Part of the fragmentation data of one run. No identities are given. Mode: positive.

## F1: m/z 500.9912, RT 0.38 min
Mass	I
104.9924	16
135.0037	10
186.9944	44
254.9846	50
268.9993	100
314.9691	4
332.9854	6
336.9898	10
344.9915	17
350.9974	7
418.9892	58
432.9955	6
433.0111	6
500.9915	69

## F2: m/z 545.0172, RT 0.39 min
Mass	I
135.0029	51
155.1412	9
186.9941	14
217.0059	13
217.0767	10
268.9967	18
299.0087	100
327.2535	7
355.2846	58
381.0136	8
383.3154	33
463.0132	28
484.9671	7
545.0184	73

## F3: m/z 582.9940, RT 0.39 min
Mass	I
104.9943	14
186.9966	66
254.9781	36
255.0462	13
268.9972	100
336.9848	12
344.9894	17
351.0067	14
418.9782	31
419.0002	37
433.0119	36
471.0687	17
500.9932	46
582.9957	67

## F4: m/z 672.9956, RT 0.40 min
Mass	I
262.9817	30
344.9834	100
426.9836	16
508.9924	74
590.9911	23
673.0007	82

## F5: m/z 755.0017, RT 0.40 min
Mass	I
262.9777	5
344.9818	100
426.9856	33
508.9702	21
508.9875	31
509.0006	8
509.0233	5
590.9955	46
672.9852	6
673.0059	21
752.5243	6
754.9954	58

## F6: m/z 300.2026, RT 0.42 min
Mass	I
89.0615	12
104.9924	57
133.0875	14
177.1131	6
180.9801	5
186.9952	100
218.0861	3
239.1460	6
240.0168	4
265.1791	4
283.1744	82
283.2440	4
300.2042	14

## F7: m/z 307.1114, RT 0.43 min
Mass	I
88.1126	10
104.9940	4
133.0293	8
160.0391	100
164.9244	5
194.1148	5
220.9690	5
225.1079	5
247.0050	7
247.0173	5
263.0173	6
272.1913	5
307.1132	65

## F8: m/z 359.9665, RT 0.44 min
Mass	I
104.9919	31
105.0361	34
128.9518	5
128.9608	23
145.0496	5
163.0751	50
186.9949	11
214.9487	15
214.9610	9
253.1698	6
274.9785	7
277.9544	100
359.9613	52

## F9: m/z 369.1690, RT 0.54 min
Mass	I
105.0710	56
119.0548	2
129.0568	7
141.0709	10
192.9079	6
308.9229	14
369.1667	100

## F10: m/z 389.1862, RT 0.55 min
Mass	I
79.0559	4
105.0707	66
106.0737	45
107.0744	5
119.0491	3
121.0659	4
122.0641	7
122.0717	6
148.0686	5
220.9747	10
269.1291	5
313.0345	7
345.0212	13
389.1819	100

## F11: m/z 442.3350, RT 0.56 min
Mass	I
59.0516	14
88.1122	5
102.1259	4
117.0913	18
175.1333	11
322.9933	7
327.2878	20
407.2265	15
407.2578	19
425.3044	100

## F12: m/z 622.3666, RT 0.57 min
Mass	I
208.1280	20
219.1732	100
234.1499	11
387.1590	14
387.1812	34
409.1570	35
409.1784	21

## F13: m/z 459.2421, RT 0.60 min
Mass	I
59.0623	11
73.0792	11
256.9646	4
256.9753	14
334.8542	3
338.9622	23
338.9818	3
398.9004	2
398.9864	20
442.2050	5
459.2444	100

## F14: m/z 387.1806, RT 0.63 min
Mass	I
93.0713	3
105.0710	100
119.0478	3
121.0657	12
267.1209	3
281.1028	4
387.1837	75

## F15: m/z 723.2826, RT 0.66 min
Mass	I
337.1029	34
409.1610	100
437.2049	3
557.1648	4
723.2731	19

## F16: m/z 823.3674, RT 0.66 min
Mass	I
409.1604	19
437.1924	100
823.3634	38

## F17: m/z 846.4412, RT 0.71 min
Mass	I
119.0855	10
281.1377	6
415.2116	100
432.2388	53
846.4399	27

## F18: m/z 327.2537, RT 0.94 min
Mass	I
57.0737	91
67.0559	24
98.9765	11
127.1081	84
127.1156	17
152.0504	18
152.0613	64
153.0706	26
215.0229	76
228.0969	56
233.0322	91
251.0457	100
310.1963	26
310.2273	13

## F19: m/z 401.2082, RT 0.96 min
Mass	I
59.0621	100
172.9444	3
214.9488	5
256.9967	4
296.9557	25
314.9653	6
338.9689	4
340.9500	7
340.9764	6
401.2038	67

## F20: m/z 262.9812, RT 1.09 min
Mass	I
82.9983	7
98.9826	4
101.0071	19
104.9925	60
143.0182	30
143.0552	14
161.0304	7
161.0684	19
180.9832	12
203.0407	11
203.0773	43
203.1055	4
203.1194	9
262.9811	100

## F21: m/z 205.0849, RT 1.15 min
Mass	I
78.9563	21
84.9974	19
102.9966	25
103.9790	22
119.9775	24
122.9431	32
142.0970	20
145.0050	25
145.0156	41
149.0251	55
163.9678	100
170.0888	48
175.1253	22
187.1156	17

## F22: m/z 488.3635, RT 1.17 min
Mass	I
57.0728	3
127.1114	7
277.2163	5
299.2223	7
327.2525	100
355.2841	6
359.2075	11
471.3318	25
488.3616	52

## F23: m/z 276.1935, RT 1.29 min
Mass	I
71.0492	15
98.9765	6
113.0957	5
148.0748	9
157.0844	4
158.0147	20
161.0945	3
188.1052	3
215.0145	3
216.1375	55
216.9491	5
234.1803	14
257.9726	7
276.1964	100

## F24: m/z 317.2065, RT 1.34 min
Mass	I
98.9767	10
136.9272	2
154.9335	3
172.9451	3
196.9211	4
214.9552	4
230.2568	3
256.9650	75
257.9716	6
274.9776	25
299.1914	2
317.2084	100

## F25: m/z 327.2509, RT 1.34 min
Mass	I
57.0723	10
77.0398	2
127.1124	10
151.0480	3
152.0615	11
153.0679	7
168.0582	2
215.0244	13
227.0822	3
233.0353	7
251.0511	4
262.9301	6
267.1648	5
327.2522	100

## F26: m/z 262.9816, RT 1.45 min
Mass	I
82.9970	10
101.0084	28
104.9936	88
143.0184	26
143.0267	9
143.0567	22
161.0250	4
161.0375	7
162.0025	4
180.9831	10
202.9615	6
203.0748	20
232.9758	7
262.9828	100

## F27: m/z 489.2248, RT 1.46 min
Mass	I
57.0741	10
105.0719	9
127.1124	16
128.1154	3
256.9636	5
299.2276	17
300.2301	15
327.2549	59
328.2556	100
356.2850	11
429.0551	3
470.9574	5
489.2214	6

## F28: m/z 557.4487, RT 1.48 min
Mass	I
59.0633	33
69.0482	4
332.9284	10
338.9608	8
371.2232	10
372.2300	8
374.9361	8
489.2201	8
496.9602	39
514.9526	5
557.4486	100

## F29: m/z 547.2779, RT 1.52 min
Mass	I
59.0624	25
291.2329	2
322.8807	2
356.2896	5
357.3016	9
380.8605	2
396.8850	2
400.9908	3
420.9950	4
421.0181	2
442.9522	2
502.9913	3
530.3740	3
547.2772	100

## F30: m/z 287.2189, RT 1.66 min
Mass	I
59.0628	45
88.1144	17
106.9648	13
111.1191	15
113.0661	8
128.9528	23
139.0045	9
166.9897	15
199.1723	11
227.0193	34
252.2013	56
270.2139	100
270.2524	33
270.2758	21

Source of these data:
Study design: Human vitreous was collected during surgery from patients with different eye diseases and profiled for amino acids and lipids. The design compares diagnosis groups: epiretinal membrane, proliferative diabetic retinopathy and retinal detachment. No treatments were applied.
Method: positive mode
Material: lipid standards
Run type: standard
Dataset: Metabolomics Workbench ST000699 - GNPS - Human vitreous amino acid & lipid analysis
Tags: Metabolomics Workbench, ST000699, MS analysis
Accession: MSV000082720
